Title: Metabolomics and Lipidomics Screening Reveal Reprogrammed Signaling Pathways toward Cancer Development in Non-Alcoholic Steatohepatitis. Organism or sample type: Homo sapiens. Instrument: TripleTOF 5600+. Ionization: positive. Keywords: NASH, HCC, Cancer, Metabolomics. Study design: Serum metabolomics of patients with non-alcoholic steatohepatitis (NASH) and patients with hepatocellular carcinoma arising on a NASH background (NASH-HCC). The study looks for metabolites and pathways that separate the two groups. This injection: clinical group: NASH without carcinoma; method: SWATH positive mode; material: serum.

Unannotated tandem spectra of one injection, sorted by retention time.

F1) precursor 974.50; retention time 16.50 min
* (343.072 62)
* (454.178 47)
* (518.322 45)
* (532.273 45)
* (534.308 100)
* (558.283 70)
* (559.283 58)
* (697.187 52)
* (916.820 56)
* (950.781 38)
* (951.446 45)
* (952.497 38)
* (953.347 83)
* (953.517 38)
* (956.233 50)
* (956.546 53)
* (957.267 46)
* (957.393 38)
* (957.447 38)
* (959.613 80)
* (961.523 61)
* (962.486 38)
* (964.545 50)
* (965.472 76)
* (967.461 58)
* (968.134 61)
* (972.149 54)
* (972.924 58)

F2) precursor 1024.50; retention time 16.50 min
* (343.075 43)
* (518.316 57)
* (534.296 85)
* (558.282 41)
* (601.102 100)
* (616.178 94)
* (617.180 58)
* (631.215 73)
* (647.176 62)
* (872.955 51)
* (950.206 42)
* (974.392 48)
* (990.081 55)
* (1001.793 43)
* (1004.473 37)
* (1006.521 73)
* (1008.554 49)
* (1011.431 65)
* (1014.238 37)
* (1014.583 37)
* (1014.793 37)
* (1015.090 40)
* (1015.329 37)
* (1015.564 84)
* (1016.786 49)
* (1017.517 37)
* (1018.578 49)
* (1019.996 43)

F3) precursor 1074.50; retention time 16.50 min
* (343.080 57)
* (534.294 89)
* (535.306 49)
* (1009.595 55)
* (1052.415 94)
* (1053.323 47)
* (1054.029 56)
* (1054.245 81)
* (1054.596 100)
* (1055.635 78)
* (1056.087 69)
* (1056.425 50)
* (1057.066 79)
* (1057.742 50)
* (1057.983 63)
* (1060.256 62)
* (1062.591 69)
* (1062.651 50)
* (1063.104 75)
* (1063.354 56)
* (1064.282 56)
* (1064.481 63)
* (1065.217 50)
* (1066.574 44)
* (1066.837 44)
* (1066.993 50)
* (1070.424 56)
* (1070.739 66)

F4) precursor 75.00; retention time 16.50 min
* (50.016 2)
* (51.024 6)
* (53.002 7)
* (53.041 5)
* (55.055 1)
* (56.051 5)
* (58.027 3)
* (58.869 1)
* (59.050 100)
* (60.049 7)
* (60.081 5)
* (61.035 14)
* (65.038 5)
* (69.045 21)
* (70.048 3)
* (70.068 8)
* (72.045 3)
* (73.067 5)

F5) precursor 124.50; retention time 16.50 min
* (55.053 4)
* (56.049 4)
* (58.065 69)
* (59.049 32)
* (59.073 17)
* (60.047 4)
* (61.031 4)
* (65.038 16)
* (70.064 7)
* (72.081 13)
* (73.065 13)
* (77.038 11)
* (79.052 5)
* (81.049 5)
* (89.062 5)
* (91.053 11)
* (93.063 6)
* (94.061 4)
* (109.011 4)
* (114.095 6)
* (116.068 4)
* (117.142 5)
* (118.087 100)
* (119.087 8)
* (120.080 4)
* (121.030 18)
* (122.072 6)
* (122.100 6)

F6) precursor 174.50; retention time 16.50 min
* (65.037 20)
* (73.063 21)
* (77.036 24)
* (91.054 20)
* (93.064 22)
* (102.090 18)
* (107.049 21)
* (115.050 20)
* (121.027 21)
* (128.056 18)
* (130.063 15)
* (133.065 34)
* (135.044 43)
* (135.102 34)
* (141.070 19)
* (148.110 16)
* (149.022 80)
* (149.060 16)
* (152.140 18)
* (155.091 15)
* (158.094 25)
* (158.151 100)
* (162.113 25)
* (163.042 20)
* (167.070 16)
* (170.095 43)
* (171.156 15)
* (172.110 17)

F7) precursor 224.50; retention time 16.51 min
* (69.069 23)
* (73.062 16)
* (77.039 20)
* (91.051 22)
* (93.069 19)
* (117.068 13)
* (119.083 17)
* (121.028 13)
* (121.062 16)
* (129.070 14)
* (133.098 17)
* (135.115 12)
* (149.021 100)
* (155.071 13)
* (159.064 25)
* (163.039 12)
* (163.075 12)
* (165.054 33)
* (173.075 14)
* (177.051 22)
* (193.161 15)
* (205.157 73)
* (207.156 27)
* (211.154 12)
* (217.105 30)
* (219.176 21)
* (220.177 33)
* (222.108 15)

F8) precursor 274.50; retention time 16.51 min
* (57.071 4)
* (67.055 2)
* (81.069 2)
* (91.054 3)
* (93.071 2)
* (105.072 2)
* (107.086 3)
* (112.896 2)
* (119.086 4)
* (121.028 5)
* (131.085 2)
* (133.101 4)
* (147.117 2)
* (149.024 100)
* (150.027 11)
* (157.100 2)
* (161.099 3)
* (175.112 3)
* (201.046 5)
* (205.084 6)
* (227.189 2)
* (245.186 2)
* (252.268 2)
* (256.299 8)
* (258.111 2)
* (263.198 12)
* (264.271 2)
* (270.275 2)

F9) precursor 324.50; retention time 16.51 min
* (98.984 14)
* (112.896 11)
* (121.101 11)
* (131.089 10)
* (133.100 16)
* (197.932 12)
* (252.264 11)
* (255.212 11)
* (264.267 15)
* (281.248 19)
* (282.282 100)
* (283.287 34)
* (285.202 10)
* (289.208 11)
* (300.292 17)
* (302.290 15)
* (303.193 14)
* (304.298 12)
* (311.220 10)
* (312.331 23)
* (313.214 15)
* (314.352 22)
* (317.114 17)
* (317.273 14)
* (318.302 19)
* (319.168 21)
* (321.143 23)
* (322.264 10)

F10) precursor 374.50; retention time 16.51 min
* (81.070 5)
* (95.085 5)
* (105.069 5)
* (107.086 4)
* (119.085 5)
* (121.103 6)
* (133.102 7)
* (135.117 11)
* (147.117 7)
* (149.024 11)
* (149.134 5)
* (161.133 6)
* (175.147 6)
* (195.137 8)
* (201.164 4)
* (215.181 5)
* (220.170 4)
* (221.154 7)
* (247.168 5)
* (275.199 7)
* (339.270 4)
* (353.204 5)
* (357.121 6)
* (357.279 100)
* (358.284 32)
* (359.290 7)
* (365.279 5)
* (372.310 8)

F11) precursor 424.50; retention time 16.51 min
* (112.896 5)
* (133.094 6)
* (161.131 5)
* (215.178 4)
* (275.197 5)
* (335.234 6)
* (339.270 4)
* (343.070 8)
* (353.249 7)
* (357.278 100)
* (358.278 27)
* (367.262 10)
* (371.251 7)
* (375.286 9)
* (385.269 12)
* (403.282 18)
* (404.288 7)
* (407.216 4)
* (408.273 5)
* (409.142 5)
* (410.138 4)
* (410.320 14)
* (411.336 9)
* (415.112 5)
* (415.284 7)
* (420.328 6)
* (421.290 23)
* (422.300 8)

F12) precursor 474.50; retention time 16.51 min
* (86.095 8)
* (104.106 59)
* (124.999 7)
* (166.064 5)
* (184.073 100)
* (185.076 9)
* (303.235 4)
* (337.275 63)
* (338.276 15)
* (341.022 11)
* (342.017 5)
* (343.077 4)
* (393.239 5)
* (429.093 9)
* (437.263 5)
* (443.278 10)
* (445.121 13)
* (446.127 5)
* (447.109 4)
* (450.374 5)
* (453.210 7)
* (454.300 4)
* (459.252 44)
* (460.256 18)
* (461.256 6)
* (466.349 4)
* (467.378 4)
* (469.223 6)
